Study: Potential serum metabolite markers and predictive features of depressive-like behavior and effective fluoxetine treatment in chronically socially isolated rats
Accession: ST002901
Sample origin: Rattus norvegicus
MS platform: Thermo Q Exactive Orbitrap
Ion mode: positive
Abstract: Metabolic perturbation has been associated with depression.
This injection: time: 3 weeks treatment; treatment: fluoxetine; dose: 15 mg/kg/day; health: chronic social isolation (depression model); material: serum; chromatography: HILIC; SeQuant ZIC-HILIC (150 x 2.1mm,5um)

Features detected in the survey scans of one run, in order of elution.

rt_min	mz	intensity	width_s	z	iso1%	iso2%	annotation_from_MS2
8.99	205.0968	3.4e8	10	1	12	-
8.99	118.0649	2.8e7	10	1	8	-	C8H8N+
8.99	144.0805	2.3e7	10	-	-	-	C10H10N+
8.99	132.0806	1.3e7	10	-	-	-
8.99	170.0597	8.8e6	10	-	-	-
8.99	100.0755	6.3e6	17	1	5	-
8.99	143.0727	4.8e6	10	-	-	-
8.99	130.0649	3.2e6	10	-	-	-
8.99	61.0398	1.8e6	56	-	-	-
9.04	83.0603	1.3e8	17	-	-	-
9.04	570.3547	7.2e6	13	1	35	-
9.04	184.0729	6.3e6	13	1	5	-	C5H15NO4P+
9.04	608.4635	2.3e6	10	1	37	-
9.10	524.3708	2.6e8	17	1	29	5	LPC 18:0, C26H54NO7P [M+H]+
9.10	544.3395	2.0e8	13	1	31	5	LPC 20:4, C28H50NO7P [M+H]+
9.10	568.3385	1.8e7	10	1	33	-	LPC 22:6, C30H50NO7P [M+H]+
9.10	550.3858	8.0e6	13	1	28	-	LPC 20:1, C28H56NO7P [M+H]+
9.10	548.3704	6.1e6	13	1	30	-
9.10	538.3858	4.9e6	13	1	29	-	LPC 19:0, C27H56NO7P [M+H]+
9.10	572.3699	3.5e6	13	-	-	-
9.10	552.4019	2.3e6	10	-	-	-
9.16	522.3554	9.1e7	13	1	28	-	LPC 18:1, C26H52NO7P [M+H]+
9.16	510.3547	1.4e7	17	1	29	4
9.21	520.3395	1.9e8	17	1	29	-	LPC 18:2, C26H50NO7P [M+H]+
9.21	156.0718	9.5e6	13	-	-	-
9.21	133.0315	9.0e6	17	-	-	-	C5H9O2S+
9.21	118.0860	2.2e6	53	-	-	-
9.21	496.3701	1.6e6	17	-	-	-
9.27	496.3396	5.6e8	13	1	27	5	LPC 16:0, C24H50NO7P [M+H]+
9.27	150.0581	7.9e7	13	1	6	4	Methionine, C5H11NO2S [M+H]+
9.27	494.3235	1.9e7	13	1	23	-
9.27	104.0526	3.1e6	13	-	-	-	C4H10NS+
9.27	138.0483	2.7e6	13	-	-	-
9.27	518.3225	1.7e6	20	1	32	-	C26H49NO7P+
9.27	124.0832	1.6e6	17	-	-	-
9.32	83.0602	1.4e8	36	-	-	-	C4H7N2+
9.32	482.3237	2.2e7	13	1	23	4
9.32	468.3079	1.8e7	10	1	25	-	LPC 14:0, C22H46NO7P [M+H]+
9.32	262.1643	2.0e6	13	1	13	-	CAR 5:0;O, C12H23NO5 [M+H]+
9.38	508.3753	1.1e7	13	1	30	-
9.38	100.0755	4.9e6	36	-	-	-
9.38	560.3336	2.7e6	16	1	28	-
9.38	104.1068	2.6e6	20	-	-	-
9.38	204.1227	2.4e6	13	1	8	-	Acetylcarnitine, C9H17NO4 [M+H]+
9.38	510.3921	2.2e6	13	1	30	-
9.43	482.3598	2.4e7	13	1	26	-
9.43	186.1122	7.1e6	10	-	-	-	C9H16NO3+
9.43	271.1394	5.2e6	10	-	-	-	C11H19N4O4+
9.43	248.1486	3.2e6	16	1	10	-	CAR 4:0;O, C11H21NO5 [M+H]+
9.43	536.3337	2.3e6	13	1	28	-
9.43	141.1132	1.7e6	36	-	-	-
9.49	112.0504	5.9e7	10	-	-	-
9.49	244.0923	3.3e7	10	1	10	-
9.49	160.0754	1.7e7	13	1	11	1
9.49	177.1019	4.5e6	10	-	-	-
9.54	198.0969	2.3e7	13	1	6	1
9.54	95.0602	2.7e6	23	-	-	-
9.54	180.0863	1.5e6	13	-	-	-	C6H14NO5+
9.59	130.0860	2.2e7	10	1	7	-
9.59	148.0964	1.6e7	10	-	-	-	Hydroxyisoleucine, C6H13NO3 [M+H]+
9.59	167.0481	3.6e6	13	-	-	-	C4H11N2O3S+
9.59	120.1016	3.0e6	10	-	-	-
9.59	74.0235	1.7e6	10	-	-	-
9.65	118.0860	4.8e8	13	1	0	-
9.65	124.0997	2.9e7	13	-	-	-
9.65	119.0893	2.7e7	13	1	7	-
9.65	261.1437	9.1e6	13	1	11	-	C11H21N2O5+
9.65	77.0911	5.9e6	10	-	-	-
9.65	294.1538	5.5e6	19	1	12	-	C12H24NO7+
9.65	276.1433	2.7e6	19	1	16	-	C12H22NO6+
9.65	96.0805	2.1e6	13	-	-	-	C6H10N+
9.65	443.2600	1.7e6	13	1	23	-
9.70	72.0807	9.3e7	13	1	5	-
9.70	315.1111	2.3e6	10	-	-	-
9.70	118.0895	2.2e6	10	-	-	-
9.75	713.0650	4.9e6	10	1	10	74
9.75	158.1096	3.9e6	13	-	-	-
9.75	711.0678	3.9e6	10	1	14	-
9.75	60.0558	3.7e6	10	-	-	-
9.75	95.0602	2.5e6	13	-	-	-
9.75	119.0158	1.6e6	10	-	-	-
9.81	158.1173	8.1e8	16	1	9	-
9.81	315.2270	2.3e7	10	1	16	-
9.86	158.1241	6.3e6	16	-	-	-
9.86	158.1109	5.4e6	16	-	-	-
9.86	158.1228	4.3e6	13	-	-	-
9.86	180.0990	3.9e6	10	-	-	-
9.86	159.1145	2.8e6	16	-	-	-
9.86	247.1281	1.9e6	16	1	10	-	C10H19N2O5+
9.92	157.0969	6.7e6	10	1	8	5
9.92	100.0755	3.9e6	58	-	-	-
9.97	144.1016	8.8e8	13	1	0	-
9.97	287.1956	3.9e7	10	1	14	-
9.97	81.0446	7.1e6	32	-	-	-	C4H5N2+
9.97	301.2112	5.8e6	10	-	-	-
9.97	283.1618	1.9e6	10	-	-	-
9.97	275.1958	1.8e6	13	-	-	-
9.97	166.0834	1.6e6	13	-	-	-
10.02	145.1049	6.6e7	13	1	3	-
10.02	261.1801	6.3e7	13	1	11	-
10.02	130.0860	2.2e7	13	1	6	-
10.02	118.0653	6.5e6	9	1	9	-
10.02	144.0958	5.1e6	13	-	-	-
10.02	144.1073	3.5e6	13	-	-	-
10.02	131.0812	3.3e6	19	-	-	-	C5H11N2O2+
10.02	121.0643	2.3e6	9	-	-	-
10.02	144.1094	1.9e6	13	-	-	-
10.02	84.0806	1.5e6	16	1	10	-
10.08	118.0860	1.6e9	16	1	0	-
10.08	235.1646	1.1e8	13	1	10	-
10.08	119.0893	9.1e7	16	1	2	-
10.08	136.0754	5.8e7	9	1	8	-
10.08	165.0542	3.4e7	9	1	9	-	C9H9O3+
10.08	192.1079	2.5e7	9	-	-	-
10.08	183.0841	1.8e7	9	-	-	-
10.08	147.0436	1.1e7	9	-	-	-	C9H7O2+
10.08	174.0844	3.8e6	9	-	-	-
10.08	130.0673	3.3e6	9	-	-	-
10.08	124.0470	2.4e6	9	-	-	-
10.08	91.0541	1.6e6	9	-	-	-
10.13	138.0546	1.1e8	13	1	8	-	C7H8NO2+
10.13	198.0967	1.3e7	9	-	-	-
10.13	118.0894	6.4e6	16	1	14	25
10.13	110.0199	3.5e6	13	-	-	-
10.13	257.1463	2.7e6	19	-	-	-
10.13	118.0942	1.6e6	16	-	-	-
10.18	70.0650	1.5e7	10	-	-	-
10.18	177.1341	1.0e7	13	-	-	-
10.18	81.0446	8.0e6	23	1	5	-	C4H5N2+
10.18	140.0678	3.8e6	19	-	-	-
10.24	116.0704	7.3e8	13	1	0	-	C5H10NO2+
10.24	83.0602	8.4e7	19	-	-	-	C4H7N2+
10.24	122.0840	4.6e7	10	-	-	-
10.24	117.0736	4.2e7	13	1	7	11
10.24	231.1332	3.7e6	10	-	-	-	C10H19N2O4+
10.24	75.0754	2.7e6	13	-	-	-
10.29	70.0651	4.9e7	10	1	5	-
10.29	104.0703	1.8e7	13	-	-	-
10.29	160.0964	1.1e7	13	-	-	-
10.29	60.0558	4.1e6	16	1	1	-
10.34	119.0895	7.8e6	16	-	-	-
10.40	95.0602	3.2e6	62	-	-	-	C5H7N2+
10.40	178.0859	1.8e6	13	1	10	-	C10H12NO2+
10.45	83.0602	8.4e7	20	-	-	-
10.45	106.0861	5.3e6	10	-	-	-
10.45	140.0680	1.5e6	13	1	6	-
10.56	81.0447	6.8e6	20	-	-	-	C4H5N2+
10.62	127.0499	3.8e6	10	-	-	-	C5H7N2O2+
10.62	84.9110	3.1e6	10	-	-	-
10.68	182.9848	2.2e6	17	-	-	-
10.68	156.0419	1.9e6	13	-	-	-
10.73	162.1122	1.1e9	10	1	8	1	C7H16NO3+
10.73	323.2167	3.3e6	10	-	-	-
10.73	103.0388	1.5e6	17	-	-	-
10.79	83.0602	8.3e7	16	-	-	-
10.79	200.0680	5.9e7	13	1	7	7
10.79	162.1189	6.7e6	13	1	7	100
10.79	162.1057	6.3e6	16	-	-	-
10.79	163.1095	4.0e6	13	1	7	-
10.84	122.9243	6.4e7	13	1	1	14
10.84	79.9896	5.4e7	10	1	2	9
10.84	290.8465	3.8e7	13	1	3	29
10.84	206.8854	2.7e7	13	-	-	-
10.84	458.7689	1.0e7	13	-	-	-
10.84	542.7303	7.5e6	10	-	-	-
10.84	374.8076	7.2e6	13	-	-	-
10.84	208.8835	5.9e6	13	-	-	-
10.84	460.7668	4.3e6	13	-	-	-
10.84	626.6913	3.7e6	10	-	-	-
10.84	544.7283	3.6e6	10	-	-	-
10.84	376.8054	2.4e6	10	-	-	-
10.84	628.6893	2.3e6	10	-	-	-
10.84	710.6522	2.2e6	10	-	-	-
10.84	794.6128	1.9e6	10	-	-	-
10.95	162.1205	2.3e6	23	-	-	-
10.95	168.0433	1.8e6	10	-	-	-
10.95	189.1230	1.8e6	10	-	-	-
11.01	157.0971	2.1e7	13	1	7	-	C7H13N2O2+
11.01	81.0446	8.5e6	40	1	4	-
11.01	95.0602	3.3e6	30	-	-	-
11.01	74.0963	2.4e6	26	-	-	-
11.06	265.1112	2.4e7	17	1	12	4	Thiamine, C12H17N4OS [M]+
11.06	229.1543	1.9e7	20	1	12	-	C11H21N2O3+
11.06	122.0711	1.1e7	17	1	6	-	C6H8N3+
11.06	143.0813	5.9e6	13	-	-	-
11.06	144.0476	5.0e6	17	1	6	5
11.06	144.1017	2.4e6	36	-	-	-
11.06	129.0657	2.3e6	13	-	-	-	C5H9N2O2+
11.12	238.0988	1.0e7	42	1	13	32	Ketamine, C13H16ClNO [M+H]+
11.12	141.0657	6.5e6	13	-	-	-	C6H9N2O2+
11.17	126.0218	2.0e8	13	1	2	5	C2H8NO3S+
11.17	83.0603	8.9e7	59	1	5	-
11.17	251.0361	1.6e7	13	-	-	-
11.17	167.0483	1.2e7	13	-	-	-	C4H11N2O3S+
11.17	188.1027	1.1e7	13	1	8	-	C7H14N3O3+
11.17	118.0861	8.6e6	33	1	6	1
11.17	90.0548	7.9e6	13	-	-	-
11.17	143.0483	7.7e6	13	-	-	-
11.17	147.0221	3.5e6	13	-	-	-
11.17	147.0762	2.6e6	13	-	-	-
11.17	148.0036	2.4e6	13	-	-	-
11.17	212.1026	2.0e6	10	-	-	-
11.17	127.0211	1.6e6	13	-	-	-
11.23	132.0654	3.5e7	10	-	-	-
11.23	219.1336	2.4e7	13	1	9	-	C9H19N2O4+
11.23	217.1291	3.9e6	13	-	-	-
11.23	215.0692	2.8e6	13	-	-	-
11.23	74.0599	2.4e6	10	-	-	-
11.23	241.1541	2.3e6	26	1	12	-
11.23	809.4523	1.5e6	13	2	83	-
11.28	90.0548	2.5e8	10	1	3	-
11.28	120.0654	1.3e8	10	1	4	-
11.28	102.0548	1.2e7	10	-	-	-
11.28	94.0619	5.9e6	10	-	-	-
11.28	125.0758	5.4e6	10	-	-	-
11.39	132.0766	5.7e8	13	1	4	-
11.39	175.1075	2.3e7	13	1	8	-
11.39	263.1457	2.3e7	13	-	-	-
11.39	136.0477	6.3e6	13	-	-	-
11.39	133.0736	6.3e6	13	-	-	-
11.39	114.0661	4.8e6	10	-	-	-
11.44	105.0421	3.1e7	13	-	-	-
11.44	176.0404	3.1e7	10	-	-	-
11.44	197.0894	7.5e6	13	1	7	-
11.44	219.0713	6.6e6	10	-	-	-
11.44	164.0291	3.4e6	13	-	-	-
11.44	134.0186	2.1e6	10	-	-	-
11.44	155.0618	1.6e6	13	-	-	-
11.49	64.0159	2.1e8	26	1	3	-
11.55	64.0159	2.2e8	10	1	3	-
11.55	226.9512	1.8e8	26	1	3	1
11.55	105.0423	1.6e8	26	1	5	-
11.55	90.9766	1.1e8	20	1	1	-
11.55	158.9639	7.7e7	13	1	2	1
11.55	362.9257	5.6e7	26	1	6	2
11.55	430.9133	5.3e7	26	1	6	2
11.55	294.9384	3.9e7	26	1	5	1
11.55	498.9007	3.7e7	26	1	7	3
11.55	566.8879	2.8e7	23	1	9	3
11.55	132.0031	2.7e7	26	1	3	-
11.55	634.8750	2.2e7	23	1	10	4
11.55	702.8623	1.6e7	23	1	11	-
11.55	770.8494	1.1e7	20	-	-	-
11.55	838.8367	8.2e6	23	1	13	5
11.55	240.9667	5.2e6	26	1	6	-
11.55	444.9287	3.9e6	23	1	9	-
11.55	512.9161	3.0e6	26	1	10	5
11.55	736.8559	2.9e6	16	1	18	-
11.55	580.9033	2.6e6	23	1	10	4
11.55	308.9539	2.4e6	26	1	6	-
11.55	648.8907	2.0e6	26	1	13	5
11.55	600.8814	1.5e6	16	-	-	-
11.60	376.9413	3.2e6	26	1	10	4
11.60	172.9795	2.1e6	26	-	-	-
11.60	135.0027	1.9e6	29	1	4	-
11.60	199.9904	1.7e6	26	-	-	-
11.60	64.0173	1.6e6	29	-	-	-
11.66	64.0178	1.5e6	23	-	-	-
11.71	214.0060	8.7e6	13	1	5	-
11.71	192.0241	7.5e6	13	-	-	-
11.71	281.9931	7.4e6	13	-	-	-
11.71	148.0602	4.6e6	10	-	-	-	C5H9NO4 [M+H]+
11.71	162.0248	3.5e6	13	-	-	-
11.71	349.9804	3.3e6	13	-	-	-
11.71	417.9678	2.8e6	10	-	-	-
11.71	485.9554	2.6e6	10	-	-	-
11.71	140.0429	1.9e6	13	-	-	-
11.71	553.9426	1.7e6	10	-	-	-
11.71	621.9298	1.5e6	10	-	-	-
11.77	90.9766	6.1e7	16	-	-	-
11.77	129.0657	6.1e7	13	1	5	-	C5H9N2O2+
11.77	309.0039	4.9e6	13	-	-	-
11.77	376.9912	1.6e6	13	-	-	-
11.93	130.0494	1.4e7	13	-	-	-
11.93	327.0145	1.1e7	10	1	7	-
11.93	395.0019	5.4e6	10	-	-	-
11.93	462.9891	3.9e6	16	-	-	-
11.93	230.0954	2.3e6	13	-	-	-
11.93	252.0772	1.9e6	13	-	-	-
11.98	191.0401	1.1e8	13	1	6	-
11.98	359.0907	1.7e7	10	-	-	-
11.98	259.0273	8.2e6	13	1	7	-
11.98	131.0531	4.9e6	13	1	2	-
12.04	147.0763	1.5e8	10	1	6	1	Glutamine, C5H10N2O3 [M+H]+
12.04	84.0443	7.7e6	10	1	5	-	C4H6NO+
12.04	84.0637	3.8e6	16	-	-	-
12.09	166.0530	5.8e6	10	1	5	-	Methionine sulfoxide, C5H11NO3S [M+H]+
12.09	100.0756	2.8e6	36	-	-	-	C5H10NO+
12.09	188.0349	2.3e6	13	-	-	-
12.14	81.0447	6.7e6	26	-	-	-	C4H5N2+
12.14	95.0603	2.6e6	26	-	-	-
12.14	162.1123	2.6e6	53	-	-	-	C7H16NO3+
12.20	106.0498	6.5e7	13	1	3	1
12.20	133.0606	2.4e7	13	-	-	-
12.20	212.1003	5.5e6	10	-	-	-
12.20	118.0861	4.5e6	102	-	-	-	C5H12NO2+
12.20	150.0136	3.9e6	13	-	-	-
12.20	190.1184	3.2e6	10	-	-	-
12.20	177.0244	3.2e6	13	-	-	-
12.20	88.0392	3.2e6	13	1	2	-
12.20	110.0568	3.1e6	10	-	-	-
12.20	60.0446	2.0e6	13	-	-	-
12.25	132.1018	2.5e6	49	-	-	-	C6H14NO2+
12.47	81.0449	5.4e6	17	-	-	-
12.58	83.0603	6.2e7	13	-	-	-
12.58	95.0603	2.8e6	23	-	-	-
12.58	229.1180	1.9e6	33	1	10	-
12.58	74.0964	1.9e6	53	-	-	-
12.64	205.0817	3.9e6	13	1	7	-	Glutamylglycine, C7H12N2O5 [M+H]+
12.64	100.0756	3.1e6	20	-	-	-
12.64	113.1072	2.1e6	17	1	6	-
12.75	83.0603	7.3e7	17	1	4	-
12.75	176.1028	5.4e7	13	1	7	-	Citrulline, C6H13N3O3 [M+H]+
12.75	159.0763	4.0e7	13	1	7	-
12.75	198.0847	1.9e7	13	1	6	-
12.75	113.0708	3.1e6	13	-	-	-	C5H9N2O+
12.75	116.0705	3.0e6	62	-	-	-	C5H10NO2+
12.97	132.1018	1.8e6	30	-	-	-
13.02	276.1186	5.0e6	13	1	10	-	C10H18N3O6+
13.02	403.2293	1.5e6	13	1	16	-
13.19	74.0964	1.7e6	27	-	-	-
13.36	255.0641	3.3e6	13	-	-	-
13.47	81.0448	5.8e6	30	-	-	-
13.58	632.8162	3.5e6	17	2	60	-
13.69	118.0861	2.5e6	70	-	-	-	C5H12NO2+
13.69	74.0964	2.1e6	43	-	-	-
13.69	132.1018	1.9e6	34	-	-	-
13.75	100.0755	3.2e6	20	-	-	-
13.92	245.1855	2.6e6	13	1	12	-	C12H25N2O3+
13.97	258.1097	1.5e8	13	1	9	1	C8H21NO6P+
13.97	83.0602	9.0e7	30	1	5	-
13.97	280.0914	1.9e7	20	1	9	1	C8H20NO6P [M+Na]+
13.97	537.1938	8.0e6	13	1	17	3	C16H40N2NaO12P2+
13.97	515.2119	3.3e6	13	1	18	-	C16H41N2O12P2+
13.97	95.0602	2.5e6	202	-	-	-	C5H7N2+
13.97	104.1068	2.0e6	23	1	6	-
13.97	184.0730	1.6e6	13	1	5	-	C5H15NO4P+
13.97	64.0159	1.5e6	106	-	-	-
14.03	182.9849	4.5e6	13	1	5	6
14.03	144.9819	2.3e6	16	1	6	-
14.03	197.0005	1.5e6	13	1	4	10
14.13	83.0603	7.5e7	43	-	-	-
14.52	84.0636	2.8e6	46	-	-	-
14.52	74.0963	2.0e6	13	-	-	-
14.58	81.0447	5.8e6	46	1	5	1
14.58	182.9849	3.8e6	17	1	4	7
14.58	144.9819	2.3e6	13	-	-	-
14.58	132.1017	1.5e6	26	-	-	-
14.74	100.0755	3.9e6	89	-	-	-	C5H10NO+
14.91	203.1500	1.1e7	26	1	8	-	C8H18N4O2 [M+H]+
14.91	151.0350	1.9e6	20	-	-	-
15.18	151.0350	2.7e6	46	1	4	14
15.24	83.0603	5.5e7	33	-	-	-
15.35	188.1391	1.6e7	13	1	9	-	NIL, C8H17N3O2 [M+H]+
15.57	81.0447	4.9e6	26	-	-	-
15.62	182.9849	3.2e6	20	1	5	8
15.62	144.9819	2.1e6	26	1	4	-
15.73	189.1343	3.9e6	23	1	7	-	C7H17N4O2+
15.73	74.0964	2.3e6	30	-	-	-
15.73	118.0861	2.1e6	354	-	-	-	C5H12NO2+
15.73	132.1017	1.7e6	69	-	-	-
15.79	174.1234	1.5e6	13	1	7	-
15.84	74.0963	2.2e6	26	-	-	-
15.90	170.0922	1.6e7	13	1	7	-
15.90	124.0868	3.6e6	13	1	6	-	C6H10N3+
16.11	83.0602	7.7e7	36	1	5	-	C4H7N2+
16.17	156.0765	1.5e8	13	1	7	-
16.17	110.0711	3.6e7	13	1	6	-	C5H8N3+
16.17	165.0877	3.1e7	13	-	-	-
16.17	118.0789	1.0e7	13	-	-	-
16.17	100.0755	7.9e6	20	1	5	1	C5H10NO+
16.17	178.0583	3.7e6	20	1	11	-
16.39	83.0603	4.9e7	13	-	-	-
16.39	161.1282	8.2e6	13	1	7	-	N-Methyllysine, C7H16N2O2 [M+H]+
16.39	130.0861	1.9e6	13	1	6	-	C6H12NO2+
16.44	175.1434	9.5e6	13	1	9	-	C8H19N2O2+
16.44	123.0853	1.7e6	291	-	-	-
16.50	175.1187	2.8e8	13	1	7	-
16.50	83.0602	7.7e7	56	-	-	-	C4H7N2+
16.50	185.1268	1.5e7	13	-	-	-
16.50	349.2296	5.3e6	13	1	12	3	C12H29N8O4+
16.50	130.0973	4.4e6	13	1	6	24
16.50	158.0922	4.3e6	13	1	6	-
16.50	176.1160	4.0e6	13	1	4	-
16.50	116.0704	3.3e6	16	1	6	-	C5H10NO2+
16.50	197.1005	2.6e6	16	1	6	-
16.66	170.0922	3.2e7	17	1	8	-	C7H12N3O2+
16.66	191.1387	2.3e6	13	1	8	-	C8H19N2O3+
16.83	100.0755	4.3e6	27	-	-	-
16.88	147.1126	2.3e8	16	1	0	-
16.88	130.0861	1.1e8	16	1	0	-	C6H12NO2+
16.88	148.1158	1.6e7	16	1	2	-
16.88	84.0806	1.3e7	13	1	6	-	C5H10N+
16.88	155.1266	8.8e6	16	-	-	-
16.88	131.0894	7.6e6	16	1	3	-
16.88	129.1021	4.1e6	16	1	6	-
16.88	137.1032	4.0e6	16	-	-	-
16.94	95.0602	1.9e6	20	-	-	-	C5H7N2+
17.10	246.1807	3.4e6	13	1	11	-
17.16	74.0964	2.8e6	53	-	-	-
